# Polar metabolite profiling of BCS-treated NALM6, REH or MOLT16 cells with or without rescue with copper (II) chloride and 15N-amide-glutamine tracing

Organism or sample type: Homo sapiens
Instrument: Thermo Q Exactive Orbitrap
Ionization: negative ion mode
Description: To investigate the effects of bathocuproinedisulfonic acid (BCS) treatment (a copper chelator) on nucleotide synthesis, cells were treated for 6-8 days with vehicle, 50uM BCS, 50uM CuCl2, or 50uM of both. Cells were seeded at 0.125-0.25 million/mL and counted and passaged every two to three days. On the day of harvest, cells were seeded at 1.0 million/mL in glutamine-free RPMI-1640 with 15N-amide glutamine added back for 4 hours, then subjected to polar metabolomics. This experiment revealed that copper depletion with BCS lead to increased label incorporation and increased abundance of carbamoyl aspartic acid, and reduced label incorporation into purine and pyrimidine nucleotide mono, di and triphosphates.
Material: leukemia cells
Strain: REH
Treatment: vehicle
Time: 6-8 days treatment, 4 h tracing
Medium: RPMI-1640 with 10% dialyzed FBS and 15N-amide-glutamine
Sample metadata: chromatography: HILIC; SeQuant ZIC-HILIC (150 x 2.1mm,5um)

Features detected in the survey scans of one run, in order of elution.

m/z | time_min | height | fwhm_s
586.993 | 6.78 | 1.8e6 | 4
245.016 | 6.78 | 1.5e6 | 3
98.743 | 6.78 | 1.3e6 | 10
594.979 | 6.78 | 1.2e6 | 4
625.950 | 6.78 | 1.0e6 | 4
87.884 | 6.78 | 8.7e5 | 6
154.964 | 6.78 | 8.6e5 | 6
416.948 | 6.78 | 8.5e5 | 4
409.044 | 6.78 | 7.9e5 | 4
398.956 | 6.78 | 7.6e5 | 4
152.986 | 6.78 | 6.9e5 | 4
321.985 | 6.78 | 5.6e5 | 4
379.979 | 6.78 | 5.1e5 | 4
167.989 | 6.78 | 5.0e5 | 6
316.040 | 6.78 | 3.9e5 | 4
294.994 | 6.78 | 3.8e5 | 4
154.996 | 6.78 | 3.7e5 | 6
390.038 | 6.78 | 3.4e5 | 6
365.994 | 6.78 | 3.3e5 | 4
584.977 | 6.78 | 3.0e5 | 9
94.996 | 6.78 | 2.3e5 | 7
123.988 | 6.78 | 1.8e5 | 6
319.003 | 6.81 | 2.8e5 | 9
257.871 | 6.81 | 2.2e5 | 5
277.996 | 6.81 | 1.9e5 | 6
226.997 | 6.81 | 1.9e5 | 6
233.031 | 6.83 | 2.4e6 | 7
129.032 | 6.83 | 2.4e5 | 10
276.988 | 6.85 | 2.0e6 | 3
245.016 | 6.85 | 6.3e5 | 3
99.020 | 6.88 | 2.6e5 | 9
113.001 | 6.88 | 2.1e5 | 9
350.976 | 6.93 | 2.3e6 | 4
229.987 | 6.93 | 1.7e6 | 4
75.009 | 6.93 | 5.5e5 | 10
74.025 | 6.93 | 2.7e5 | 10
207.052 | 6.93 | 2.7e5 | 9
96.960 | 6.93 | 2.6e5 | 10
105.020 | 6.93 | 1.8e5 | 10
88.988 | 6.93 | 1.8e5 | 9
233.031 | 6.95 | 2.0e6 | 4
276.988 | 6.95 | 6.3e5 | 3
117.021 | 6.95 | 3.5e5 | 10
308.982 | 7.02 | 6.4e5 | 4
349.015 | 7.03 | 1.6e5 | 5
555.021 | 7.05 | 4.8e5 | 4
537.010 | 7.05 | 2.1e5 | 4
365.036 | 7.05 | 1.8e5 | 7
233.031 | 7.05 | 1.4e6 | 4
272.003 | 7.05 | 5.9e5 | 4
83.025 | 7.05 | 3.8e5 | 6
555.021 | 7.10 | 2.1e6 | 3
143.000 | 7.10 | 2.1e6 | 6
726.994 | 7.10 | 1.9e6 | 6
260.993 | 7.10 | 1.8e6 | 4
426.938 | 7.10 | 1.5e6 | 4
246.024 | 7.10 | 1.4e6 | 2
124.000 | 7.10 | 1.3e6 | 6
391.034 | 7.10 | 1.1e6 | 2
537.010 | 7.10 | 1.1e6 | 2
187.023 | 7.10 | 9.7e5 | 4
382.966 | 7.10 | 9.7e5 | 3
116.073 | 7.10 | 8.7e5 | 10
316.040 | 7.10 | 8.5e5 | 3
586.994 | 7.10 | 8.1e5 | 4
553.005 | 7.10 | 7.2e5 | 3
380.986 | 7.10 | 6.6e5 | 4
126.988 | 7.10 | 5.4e5 | 6
98.743 | 7.10 | 5.2e5 | 6
584.977 | 7.10 | 5.1e5 | 4
379.979 | 7.10 | 5.0e5 | 4
151.982 | 7.10 | 4.8e5 | 6
625.950 | 7.10 | 4.4e5 | 4
201.027 | 7.10 | 4.3e5 | 15
390.037 | 7.10 | 4.2e5 | 4
395.177 | 7.10 | 4.0e5 | 6
295.886 | 7.10 | 3.7e5 | 6
394.761 | 7.10 | 3.7e5 | 4
165.042 | 7.10 | 3.6e5 | 7
398.957 | 7.10 | 3.5e5 | 4
152.986 | 7.10 | 3.2e5 | 6
261.011 | 7.10 | 3.1e5 | 5
198.016 | 7.10 | 3.0e5 | 7
226.998 | 7.10 | 2.9e5 | 6
289.038 | 7.10 | 2.8e5 | 4
229.978 | 7.10 | 2.5e5 | 3
154.964 | 7.10 | 2.4e5 | 6
780.949 | 7.10 | 2.3e5 | 7
286.920 | 7.10 | 2.3e5 | 4
347.026 | 7.10 | 2.3e5 | 3
122.026 | 7.10 | 2.2e5 | 7
242.177 | 7.10 | 2.2e5 | 4
608.975 | 7.10 | 2.1e5 | 4
108.005 | 7.10 | 2.1e5 | 4
352.016 | 7.10 | 1.9e5 | 4
378.970 | 7.10 | 1.9e5 | 4
185.970 | 7.10 | 1.8e5 | 4
139.025 | 7.10 | 1.7e5 | 25
161.037 | 7.10 | 1.6e5 | 7
594.980 | 7.10 | 1.5e5 | 7
229.987 | 7.13 | 1.8e6 | 3
228.014 | 7.13 | 1.8e6 | 6
812.921 | 7.13 | 1.3e6 | 4
122.087 | 7.13 | 6.8e5 | 10
416.948 | 7.13 | 6.2e5 | 4
87.885 | 7.13 | 4.9e5 | 4
273.977 | 7.13 | 4.6e5 | 3
275.980 | 7.13 | 4.5e5 | 3
303.975 | 7.13 | 3.8e5 | 3
261.981 | 7.13 | 2.4e5 | 4
426.955 | 7.13 | 2.3e5 | 4
139.991 | 7.13 | 2.0e5 | 6
384.975 | 7.13 | 1.8e5 | 9
349.015 | 7.13 | 1.6e5 | 13
834.903 | 7.13 | 1.6e5 | 4
205.988 | 7.13 | 1.6e5 | 6
372.958 | 7.13 | 1.5e5 | 7
233.031 | 7.15 | 1.6e6 | 4
87.009 | 7.15 | 8.7e5 | 5
112.990 | 7.15 | 8.6e5 | 5
272.003 | 7.15 | 7.8e5 | 3
101.025 | 7.15 | 4.8e5 | 9
254.016 | 7.15 | 3.4e5 | 6
88.004 | 7.15 | 3.1e5 | 9
129.032 | 7.15 | 2.2e5 | 5
226.997 | 7.15 | 2.2e5 | 4
98.025 | 7.15 | 2.0e5 | 5
96.960 | 7.15 | 1.9e5 | 5
207.052 | 7.15 | 1.8e5 | 9
141.019 | 7.15 | 1.8e5 | 6
337.042 | 7.18 | 4.1e5 | 5
355.053 | 7.20 | 1.3e6 | 5
232.976 | 7.20 | 3.2e5 | 3
121.001 | 7.25 | 2.1e6 | 9
146.047 | 7.25 | 1.7e6 | 10
143.000 | 7.25 | 1.6e6 | 9
790.938 | 7.25 | 1.5e6 | 6
158.016 | 7.25 | 1.2e6 | 6
165.998 | 7.25 | 1.1e6 | 9
207.052 | 7.25 | 8.5e5 | 9
259.978 | 7.25 | 7.5e5 | 4
229.987 | 7.25 | 7.3e5 | 4
217.021 | 7.25 | 5.7e5 | 9
760.965 | 7.25 | 4.5e5 | 7
134.051 | 7.25 | 4.2e5 | 9
728.992 | 7.25 | 4.1e5 | 6
203.021 | 7.25 | 3.5e5 | 9
121.031 | 7.25 | 3.4e5 | 43
246.024 | 7.25 | 3.1e5 | 4
157.125 | 7.25 | 2.7e5 | 19
261.043 | 7.25 | 2.7e5 | 6
122.026 | 7.25 | 2.2e5 | 13
193.036 | 7.25 | 2.2e5 | 12
124.990 | 7.25 | 2.1e5 | 6
143.109 | 7.25 | 2.0e5 | 27
116.037 | 7.25 | 1.9e5 | 13
154.982 | 7.25 | 1.9e5 | 9
122.008 | 7.25 | 1.7e5 | 9
91.250 | 7.25 | 1.5e5 | 7
202.037 | 7.25 | 1.5e5 | 12
169.016 | 7.25 | 1.5e5 | 9
363.039 | 7.27 | 2.2e6 | 4
321.002 | 7.27 | 2.2e6 | 3
247.027 | 7.27 | 1.7e6 | 4
259.985 | 7.27 | 1.7e6 | 4
335.063 | 7.27 | 1.4e6 | 3
555.021 | 7.27 | 1.3e6 | 4
323.063 | 7.27 | 1.3e6 | 4
276.988 | 7.27 | 1.1e6 | 4
382.966 | 7.27 | 9.6e5 | 4
335.017 | 7.27 | 9.4e5 | 4
351.012 | 7.27 | 9.1e5 | 4
378.989 | 7.27 | 6.4e5 | 3
291.009 | 7.27 | 6.2e5 | 4
362.043 | 7.27 | 5.9e5 | 4
394.993 | 7.27 | 5.1e5 | 3
246.031 | 7.27 | 4.4e5 | 4
333.047 | 7.27 | 4.4e5 | 3
255.234 | 7.27 | 4.0e5 | 4
275.041 | 7.27 | 4.0e5 | 4
287.041 | 7.27 | 3.5e5 | 4
288.976 | 7.27 | 3.3e5 | 3
291.036 | 7.27 | 3.2e5 | 4
291.054 | 7.27 | 3.1e5 | 4
256.047 | 7.27 | 3.1e5 | 6
231.052 | 7.27 | 2.8e5 | 7
386.974 | 7.27 | 2.7e5 | 3
381.971 | 7.27 | 2.6e5 | 9
249.062 | 7.27 | 2.5e5 | 4
384.051 | 7.27 | 2.5e5 | 3
407.064 | 7.27 | 2.5e5 | 3
393.050 | 7.27 | 2.5e5 | 6
395.000 | 7.27 | 2.3e5 | 4
319.048 | 7.27 | 2.3e5 | 4
245.031 | 7.27 | 2.2e5 | 4
293.052 | 7.27 | 2.0e5 | 3
390.050 | 7.27 | 2.0e5 | 9
351.960 | 7.27 | 2.0e5 | 3
235.047 | 7.27 | 1.9e5 | 6
507.018 | 7.27 | 1.8e5 | 3
322.997 | 7.27 | 1.8e5 | 7
242.177 | 7.27 | 1.7e5 | 10
229.959 | 7.27 | 1.7e5 | 7
347.044 | 7.27 | 1.7e5 | 3
381.049 | 7.27 | 1.7e5 | 4
263.041 | 7.27 | 1.7e5 | 9
571.016 | 7.27 | 1.6e5 | 3
423.999 | 7.27 | 1.6e5 | 3
395.173 | 7.27 | 1.6e5 | 6
289.057 | 7.27 | 1.6e5 | 3
381.032 | 7.27 | 1.6e5 | 4
447.060 | 7.27 | 1.5e5 | 3
124.000 | 7.28 | 1.6e6 | 10
119.037 | 7.28 | 1.1e6 | 12
304.068 | 7.28 | 1.0e6 | 3
140.001 | 7.28 | 5.9e5 | 10
203.038 | 7.28 | 5.3e5 | 6
217.036 | 7.28 | 5.2e5 | 7
120.072 | 7.28 | 4.7e5 | 10
142.016 | 7.28 | 4.7e5 | 10
782.946 | 7.28 | 3.6e5 | 6
127.005 | 7.28 | 3.6e5 | 9
730.990 | 7.28 | 3.4e5 | 6
774.961 | 7.28 | 2.7e5 | 6
192.053 | 7.28 | 2.4e5 | 7
201.042 | 7.28 | 2.4e5 | 7
293.176 | 7.28 | 2.2e5 | 4
282.063 | 7.28 | 1.8e5 | 3
752.971 | 7.28 | 1.8e5 | 7
153.021 | 7.28 | 1.7e5 | 7
579.001 | 7.28 | 1.7e5 | 3
221.031 | 7.28 | 1.7e5 | 7
305.052 | 7.28 | 1.5e5 | 9
241.021 | 7.33 | 5.9e5 | 6
175.026 | 7.33 | 4.4e5 | 19
150.003 | 7.33 | 4.2e5 | 9
172.027 | 7.33 | 3.0e5 | 10
201.983 | 7.33 | 2.9e5 | 9
172.959 | 7.33 | 2.7e5 | 19
152.037 | 7.33 | 2.3e5 | 10
174.042 | 7.33 | 2.1e5 | 18
187.026 | 7.33 | 2.0e5 | 9
273.062 | 7.33 | 1.8e5 | 14
187.099 | 7.33 | 1.8e5 | 9
89.025 | 7.35 | 2.4e6 | 12
233.031 | 7.35 | 1.4e6 | 7
230.011 | 7.35 | 1.1e6 | 6
177.042 | 7.35 | 1.1e6 | 12
83.025 | 7.35 | 7.1e5 | 12
117.021 | 7.35 | 5.7e5 | 15
88.004 | 7.35 | 4.1e5 | 7
197.032 | 7.35 | 4.0e5 | 6
133.016 | 7.35 | 4.0e5 | 7
74.025 | 7.35 | 3.0e5 | 7
76.012 | 7.35 | 2.9e5 | 7
129.032 | 7.35 | 2.7e5 | 7
96.960 | 7.35 | 2.2e5 | 7
114.021 | 7.35 | 2.1e5 | 13
296.476 | 7.35 | 1.6e5 | 9
188.021 | 7.35 | 1.5e5 | 7
111.022 | 7.35 | 1.5e5 | 13
361.023 | 7.37 | 1.7e6 | 3
275.022 | 7.37 | 1.3e6 | 4
518.964 | 7.37 | 1.3e6 | 9
461.076 | 7.37 | 1.1e6 | 3
593.960 | 7.37 | 5.5e5 | 3
406.044 | 7.37 | 4.5e5 | 3
360.027 | 7.37 | 4.2e5 | 3
315.017 | 7.37 | 4.2e5 | 6
274.026 | 7.37 | 3.2e5 | 5
373.023 | 7.37 | 2.9e5 | 4
408.047 | 7.37 | 2.8e5 | 3
353.037 | 7.37 | 2.7e5 | 4
360.039 | 7.37 | 2.6e5 | 3
349.023 | 7.37 | 2.4e5 | 3
504.081 | 7.37 | 2.2e5 | 7
303.037 | 7.37 | 2.1e5 | 11
317.052 | 7.37 | 2.0e5 | 3
423.060 | 7.37 | 1.9e5 | 3
333.028 | 7.37 | 1.9e5 | 9
493.066 | 7.37 | 1.7e5 | 4
588.991 | 7.37 | 1.7e5 | 3
405.048 | 7.37 | 1.6e5 | 4
286.920 | 7.37 | 1.6e5 | 16
372.972 | 7.37 | 1.5e5 | 3
99.020 | 7.38 | 2.6e5 | 7
84.009 | 7.38 | 1.6e5 | 6
113.001 | 7.38 | 1.5e5 | 7
132.058 | 7.40 | 2.0e5 | 7
122.038 | 7.40 | 1.5e5 | 13
161.011 | 7.43 | 1.3e6 | 13
109.042 | 7.43 | 5.3e5 | 12
405.029 | 7.43 | 3.1e5 | 11
145.054 | 7.43 | 1.9e5 | 6
228.997 | 7.45 | 3.0e5 | 6
303.975 | 7.47 | 1.9e6 | 3
275.980 | 7.47 | 1.9e6 | 3
273.977 | 7.47 | 1.8e6 | 3
276.988 | 7.47 | 1.7e6 | 3
228.014 | 7.47 | 1.4e6 | 3
426.938 | 7.47 | 1.2e6 | 3
409.044 | 7.47 | 1.1e6 | 3
260.993 | 7.47 | 9.9e5 | 3
261.981 | 7.47 | 8.9e5 | 3
461.075 | 7.47 | 8.6e5 | 5
322.003 | 7.47 | 8.1e5 | 7
245.972 | 7.47 | 8.1e5 | 3
260.981 | 7.47 | 7.9e5 | 3
269.040 | 7.47 | 7.6e5 | 3
289.030 | 7.47 | 7.2e5 | 4
380.987 | 7.47 | 7.0e5 | 3
410.960 | 7.47 | 6.2e5 | 3
363.038 | 7.47 | 6.1e5 | 3
277.944 | 7.47 | 6.1e5 | 4
232.975 | 7.47 | 6.0e5 | 4
275.997 | 7.47 | 6.0e5 | 6
233.982 | 7.47 | 5.7e5 | 4
321.986 | 7.47 | 5.7e5 | 3
278.013 | 7.47 | 4.9e5 | 6
242.983 | 7.47 | 4.9e5 | 4
265.057 | 7.47 | 4.1e5 | 8
416.948 | 7.47 | 4.0e5 | 3
408.059 | 7.47 | 4.0e5 | 3
242.029 | 7.47 | 3.8e5 | 7
367.007 | 7.47 | 3.7e5 | 6
625.950 | 7.47 | 3.7e5 | 4
245.982 | 7.47 | 3.7e5 | 3
426.071 | 7.47 | 3.2e5 | 3
277.996 | 7.47 | 3.1e5 | 3
301.012 | 7.47 | 3.0e5 | 3
227.006 | 7.47 | 2.9e5 | 4
395.178 | 7.47 | 2.9e5 | 2
594.980 | 7.47 | 2.8e5 | 4
258.978 | 7.47 | 2.8e5 | 6
427.055 | 7.47 | 2.8e5 | 4
287.059 | 7.47 | 2.5e5 | 6
406.992 | 7.47 | 2.4e5 | 4
460.079 | 7.47 | 2.4e5 | 5
245.016 | 7.47 | 2.3e5 | 3
555.021 | 7.47 | 1.8e5 | 4
365.976 | 7.47 | 1.7e5 | 3
335.044 | 7.47 | 1.6e5 | 4
425.005 | 7.47 | 1.6e5 | 3
278.984 | 7.47 | 1.5e5 | 3
398.956 | 7.47 | 1.5e5 | 3
333.019 | 7.47 | 2.1e6 | 7
111.010 | 7.47 | 1.7e6 | 19
233.031 | 7.47 | 9.9e5 | 4
790.939 | 7.47 | 9.4e5 | 6
126.907 | 7.47 | 7.4e5 | 9
110.993 | 7.47 | 6.8e5 | 6
319.988 | 7.47 | 5.5e5 | 4
106.997 | 7.47 | 5.3e5 | 6
122.993 | 7.47 | 4.8e5 | 6
393.039 | 7.47 | 4.1e5 | 4
294.994 | 7.47 | 3.6e5 | 6
318.932 | 7.47 | 3.0e5 | 4
401.058 | 7.47 | 2.8e5 | 4
201.053 | 7.47 | 2.5e5 | 9
219.052 | 7.47 | 2.3e5 | 9
151.063 | 7.47 | 2.3e5 | 9
387.821 | 7.47 | 2.3e5 | 10
272.003 | 7.47 | 2.2e5 | 6
316.739 | 7.47 | 2.1e5 | 4
263.066 | 7.47 | 1.9e5 | 4
465.071 | 7.47 | 1.7e5 | 4
298.003 | 7.47 | 1.6e5 | 3
391.034 | 7.57 | 2.1e6 | 6
461.075 | 7.57 | 1.5e6 | 4
304.037 | 7.57 | 1.3e6 | 7
397.042 | 7.57 | 9.6e5 | 3
586.993 | 7.57 | 8.6e5 | 7
289.030 | 7.57 | 7.8e5 | 3
243.052 | 7.57 | 6.4e5 | 7
293.052 | 7.57 | 6.4e5 | 7
242.029 | 7.57 | 5.9e5 | 7
374.078 | 7.57 | 5.6e5 | 7
275.998 | 7.57 | 5.6e5 | 6
265.057 | 7.57 | 5.5e5 | 6
390.038 | 7.57 | 5.4e5 | 6
153.021 | 7.57 | 5.1e5 | 9
201.042 | 7.57 | 5.0e5 | 9
460.079 | 7.57 | 4.7e5 | 4
275.042 | 7.57 | 4.4e5 | 7
531.118 | 7.57 | 4.0e5 | 4
228.997 | 7.57 | 3.8e5 | 3
278.014 | 7.57 | 3.6e5 | 3
487.095 | 7.57 | 3.4e5 | 3
233.048 | 7.57 | 3.1e5 | 7
334.023 | 7.57 | 2.8e5 | 4
215.021 | 7.57 | 2.7e5 | 7
303.037 | 7.57 | 2.5e5 | 7
183.031 | 7.57 | 2.2e5 | 9
247.047 | 7.57 | 1.9e5 | 6
335.063 | 7.57 | 1.9e5 | 7
245.040 | 7.57 | 1.8e5 | 4
189.092 | 7.57 | 1.7e5 | 4
260.055 | 7.57 | 1.6e5 | 6
375.075 | 7.59 | 1.8e6 | 7
453.090 | 7.59 | 3.7e5 | 7
